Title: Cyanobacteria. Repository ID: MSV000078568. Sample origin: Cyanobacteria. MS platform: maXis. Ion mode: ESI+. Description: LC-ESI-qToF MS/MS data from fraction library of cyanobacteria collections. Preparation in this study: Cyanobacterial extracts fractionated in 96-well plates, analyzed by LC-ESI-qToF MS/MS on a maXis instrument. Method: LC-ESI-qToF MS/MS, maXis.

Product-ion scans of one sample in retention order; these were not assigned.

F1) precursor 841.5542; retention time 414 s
Ion m/z	I
220.0948	74
355.2799	72
360.2478	79
386.2644	76
404.2767	92
406.2537	137
432.2702	999
433.2739	298
501.3273	180
502.3372	164

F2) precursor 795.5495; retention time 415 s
Ion m/z	I
220.9343	54
290.2149	51
386.2654	494
387.2700	170
432.2719	999
432.3274	68
433.2748	193
433.3183	92
434.2747	67
795.5397	67

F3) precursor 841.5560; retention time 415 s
Ion m/z	I
220.0934	82
366.2702	75
386.2643	94
414.2565	80
432.2707	999
433.2750	355
434.2760	83
501.3342	179
502.3345	77
566.8846	91

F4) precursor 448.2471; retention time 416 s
Ion m/z	I
311.2046	51
313.0114	58
365.1442	60
370.8315	52
373.4301	55
389.1258	57
405.8419	53
422.8112	51
446.3730	50
448.2450	999

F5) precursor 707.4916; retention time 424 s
Ion m/z	I
200.9620	80
244.9170	75
375.1699	73
386.2673	999
387.2757	162
432.2739	99
601.8024	77
660.7997	90
704.3947	97
707.4847	278

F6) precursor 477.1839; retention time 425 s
Ion m/z	I
355.1104	999
356.1095	235
444.1853	518
444.2742	94
445.1879	143
446.1877	103
461.5334	83
474.8181	95
475.3217	129
477.1815	161

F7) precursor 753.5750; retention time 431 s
Ion m/z	I
221.0765	48
344.0034	52
386.2679	184
387.0286	52
387.2682	65
388.2816	999
389.2839	318
390.2845	148
476.2776	49
751.5132	51

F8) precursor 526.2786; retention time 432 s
Ion m/z	I
181.0935	46
204.1392	40
232.1295	61
250.1406	196
322.8424	39
365.2204	40
436.1964	47
493.2888	46
523.5991	41
526.2775	999

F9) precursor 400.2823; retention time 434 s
Ion m/z	I
191.1447	75
263.0827	63
264.3066	83
271.2025	79
296.9384	79
339.1056	64
340.9512	61
376.2232	63
398.2635	103
400.2826	999

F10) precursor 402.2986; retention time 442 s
Ion m/z	I
163.1145	96
213.1320	95
288.3138	92
311.6792	84
337.2376	132
341.9848	84
384.3331	84
399.3114	158
400.2810	147
402.2992	999

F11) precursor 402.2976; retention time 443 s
Ion m/z	I
135.1130	91
178.0037	95
281.1158	95
281.1458	93
331.2161	87
337.2327	165
399.3104	245
400.3109	212
400.3810	112
402.2968	999

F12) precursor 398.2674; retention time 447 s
Ion m/z	I
188.9148	27
222.1225	26
236.0986	25
288.9459	29
346.1295	24
354.1707	24
357.1436	27
357.1888	25
377.9120	27
398.2679	999

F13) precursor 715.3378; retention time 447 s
Ion m/z	I
171.0036	31
189.0157	157
271.0946	192
272.0995	71
273.0301	63
353.1732	999
354.1765	249
385.1540	109
386.1606	27
386.2692	27

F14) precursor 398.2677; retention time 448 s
Ion m/z	I
135.0461	35
184.1266	33
199.1103	35
267.1675	36
309.7254	35
312.8850	30
346.9107	30
354.0404	28
355.1754	38
398.2673	999

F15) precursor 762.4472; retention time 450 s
Ion m/z	I
158.9607	48
226.9494	46
398.2624	122
399.2720	45
400.2811	999
401.2809	162
404.3084	48
513.3854	45
515.8951	48
760.3496	56

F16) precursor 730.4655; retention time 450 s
Ion m/z	I
313.2300	46
366.6746	52
369.1370	70
369.2367	49
398.2717	145
399.2682	52
400.2814	999
400.3682	45
401.2843	188
403.3078	59

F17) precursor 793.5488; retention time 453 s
Ion m/z	I
416.2565	999
417.2603	209
418.2553	113
419.2607	33

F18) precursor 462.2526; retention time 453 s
Ion m/z	I
240.0957	90
264.1696	87
282.1756	74
354.9916	67
400.2787	105
416.2450	999
416.2965	67
417.2460	199
434.2621	120
462.2509	368

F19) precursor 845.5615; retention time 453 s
Ion m/z	I
400.2823	999
401.2849	257
402.2871	42
468.2680	44
777.5734	139
778.5742	60
779.5826	21

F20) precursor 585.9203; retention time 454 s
Ion m/z	I
166.1225	119
184.1327	106
185.1327	45
378.2970	151
397.2736	999
397.7756	619
398.2774	112
398.7762	54
416.2467	442
417.2485	87

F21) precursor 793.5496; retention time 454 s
Ion m/z	I
400.2829	44
416.2563	999
417.2600	273
418.2573	122
419.2601	37

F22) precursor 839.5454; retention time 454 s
Ion m/z	I
400.2806	999
416.2466	888
417.2481	253
418.2475	129
434.2546	113
462.2503	659
463.2575	85
468.2724	105
777.5720	192
839.5447	377

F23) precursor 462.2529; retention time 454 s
Ion m/z	I
282.1764	69
330.2073	65
383.1710	70
400.2839	104
401.2821	92
416.2448	999
417.2477	320
434.2570	134
435.2681	69
462.2511	329

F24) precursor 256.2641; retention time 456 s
Ion m/z	I
66.9560	36
102.0903	37
133.0900	37
147.0070	34
148.1189	41
203.0973	37
217.1183	42
222.9445	36
254.0437	37
256.2631	999

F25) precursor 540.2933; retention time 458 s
Ion m/z	I
182.1601	64
200.9481	65
250.1415	145
364.2093	111
365.2020	71
401.2874	61
416.2490	79
480.4871	155
538.3166	70
540.2947	999

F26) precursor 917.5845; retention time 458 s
Ion m/z	I
400.2799	155
401.2903	222
487.3196	66
489.2939	67
540.2932	999
541.2934	356
545.3742	72
677.9824	67
789.9823	140
810.8214	73

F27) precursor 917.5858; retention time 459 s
Ion m/z	I
250.1423	42
400.2852	98
540.2925	999
541.2969	340
542.2974	108
544.3427	48
546.1919	45
629.3190	46
677.9795	64
800.7950	49

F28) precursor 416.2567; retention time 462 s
Ion m/z	I
125.0568	23
184.1374	22
209.1534	25
263.9380	26
275.1853	25
328.1700	27
391.2722	23
412.6812	30
413.1969	23
416.2558	999

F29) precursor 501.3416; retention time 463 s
Ion m/z	I
83.1084	79
173.0816	95
226.9484	121
320.8721	79
400.2809	999
401.2858	220
402.2859	98
416.2463	100
462.2558	114
501.3413	88

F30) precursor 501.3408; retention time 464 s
Ion m/z	I
226.9486	64
233.1237	60
248.9914	62
292.1540	64
400.2831	999
401.2828	204
402.2855	109
416.2534	116
417.2544	80
501.3465	145

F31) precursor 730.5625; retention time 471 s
Ion m/z	I
400.2829	999
401.2858	295
402.2968	139
403.2978	28

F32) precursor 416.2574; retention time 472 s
Ion m/z	I
149.0302	81
161.0012	67
223.9103	84
300.9211	75
349.4006	79
351.1807	71
363.1345	73
413.2871	165
413.3268	75
416.2556	999

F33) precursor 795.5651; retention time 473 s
Ion m/z	I
185.1397	87
296.0945	92
400.2782	260
401.2857	134
402.2993	265
416.2553	732
417.2581	293
418.2711	999
419.2771	473
420.2732	381

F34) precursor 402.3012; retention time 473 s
Ion m/z	I
400.2829	406
402.2997	999

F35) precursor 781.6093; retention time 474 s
Ion m/z	I
400.2822	234
401.2858	80
402.2987	999
403.3012	253
404.3035	35
781.6059	20

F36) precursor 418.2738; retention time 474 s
Ion m/z	I
99.9091	49
140.9824	67
227.8967	54
288.7822	53
298.2073	49
300.9072	55
318.1464	57
415.2787	50
416.2558	445
418.2725	999

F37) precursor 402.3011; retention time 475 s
Ion m/z	I
400.2837	644
402.2995	999

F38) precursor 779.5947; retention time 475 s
Ion m/z	I
400.2827	999
401.2858	266
402.2990	922
403.3027	227
404.3050	43
779.5852	33

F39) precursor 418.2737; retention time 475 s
Ion m/z	I
147.1006	45
217.0824	48
241.8867	54
266.2015	57
277.0988	51
280.8976	45
331.9282	87
383.3257	51
416.2569	472
418.2702	999

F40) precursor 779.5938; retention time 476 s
Ion m/z	I
400.2827	999
401.2858	347
402.2969	607
403.3033	130
404.3036	30
777.5862	23
779.5897	23

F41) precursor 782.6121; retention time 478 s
Ion m/z	I
326.9082	58
400.2816	749
401.2856	601
402.2971	999
403.3005	508
429.2578	58
567.2922	61
745.2135	79
779.5117	66
779.6072	80

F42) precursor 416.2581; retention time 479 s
Ion m/z	I
60.9659	38
123.0684	45
161.0442	40
235.1389	40
253.9189	42
300.9282	38
350.8888	55
413.3272	103
414.3196	64
416.2564	999

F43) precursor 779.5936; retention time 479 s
Ion m/z	I
176.8050	22
323.2206	22
348.8357	23
400.2821	999
401.2849	285
402.2982	387
403.3011	98
683.0535	21
777.5816	40

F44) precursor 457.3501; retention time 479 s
Ion m/z	I
227.1286	92
255.0207	92
331.2109	97
361.2376	117
374.0831	113
408.8649	97
429.3118	113
454.7865	115
455.3256	97
457.3511	999

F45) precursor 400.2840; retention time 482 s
Ion m/z	I
135.0040	6
172.8796	7
208.1296	8
280.9144	6
301.1941	7
301.6985	6
356.9656	5
357.1423	6
397.7446	6
400.2822	999

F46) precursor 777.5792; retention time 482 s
Ion m/z	I
345.2292	59
400.2807	999
401.2858	226
402.2970	617
402.3771	62
403.3046	91
412.4416	79
424.9201	58
430.9089	59
480.8342	56

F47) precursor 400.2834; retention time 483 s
Ion m/z	I
73.0953	11
146.8839	9
211.1985	10
245.8116	10
284.0418	11
309.7566	10
342.1497	13
357.8691	12
383.1708	9
400.2831	999

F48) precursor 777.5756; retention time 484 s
Ion m/z	I
100.0825	108
158.9681	102
395.1899	113
400.2822	999
401.2834	355
402.2981	884
403.3055	189
469.2819	120
509.7890	125
701.3038	108

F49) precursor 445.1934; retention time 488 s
Ion m/z	I
151.1419	54
220.9319	48
225.9375	49
333.1887	59
380.1976	59
386.8571	64
402.2977	85
404.3006	50
442.2603	50
445.1935	999

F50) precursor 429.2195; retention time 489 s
Ion m/z	I
115.0391	69
158.9646	84
226.9511	177
227.9699	61
282.1339	61
315.1206	61
393.3454	67
427.2409	128
427.3046	79
429.2184	999

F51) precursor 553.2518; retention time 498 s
Ion m/z	I
133.0706	39
226.9514	42
280.8344	38
311.1339	35
419.1808	70
441.3163	42
498.9042	39
531.4721	42
543.9064	48
553.2552	999

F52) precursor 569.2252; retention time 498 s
Ion m/z	I
131.0925	81
132.9994	90
150.9744	100
191.9037	82
220.9308	82
226.9485	82
227.9490	95
330.9000	82
364.1067	91
569.2310	999

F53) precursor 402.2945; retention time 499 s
Ion m/z	I
123.9433	67
158.9345	74
184.9823	78
229.0365	84
259.1552	94
332.8174	67
346.8099	73
353.6803	74
400.2829	895
402.2980	999

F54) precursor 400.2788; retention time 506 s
Ion m/z	I
131.0831	50
206.1213	45
258.9689	46
301.1451	50
318.0219	44
334.0011	68
357.1437	58
376.1678	60
398.0420	50
400.2817	999

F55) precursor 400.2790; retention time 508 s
Ion m/z	I
175.1121	54
200.0531	52
247.8578	62
257.1883	54
283.2629	58
311.2945	55
362.7893	63
367.1685	63
367.6528	70
400.2823	999

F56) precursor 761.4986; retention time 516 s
Ion m/z	I
135.0004	104
158.9714	83
220.9297	148
226.9536	111
374.7905	89
402.2961	81
424.8949	85
507.1355	87
670.2227	89
761.5024	999

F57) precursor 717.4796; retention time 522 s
Ion m/z	I
226.9507	98
255.0640	82
301.2134	107
430.9185	84
470.0376	84
482.7841	77
538.4262	86
714.5297	86
715.3912	95
717.4738	999

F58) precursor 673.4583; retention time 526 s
Ion m/z	I
158.9642	371
226.9495	999
288.9259	409
320.8582	348
437.1903	341
532.8069	371
562.4370	363
576.8165	363
600.1621	431
670.9654	424

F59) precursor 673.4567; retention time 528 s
Ion m/z	I
226.9544	96
264.9550	71
290.8540	67
296.1958	67
311.3005	71
344.1818	71
590.6528	68
669.8021	83
670.4846	121
673.4484	999

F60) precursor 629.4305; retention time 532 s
Ion m/z	I
125.0225	83
158.9645	94
165.1294	87
226.9555	98
243.1778	98
288.9252	153
292.9142	87
471.2981	83
539.2350	127
629.4240	999
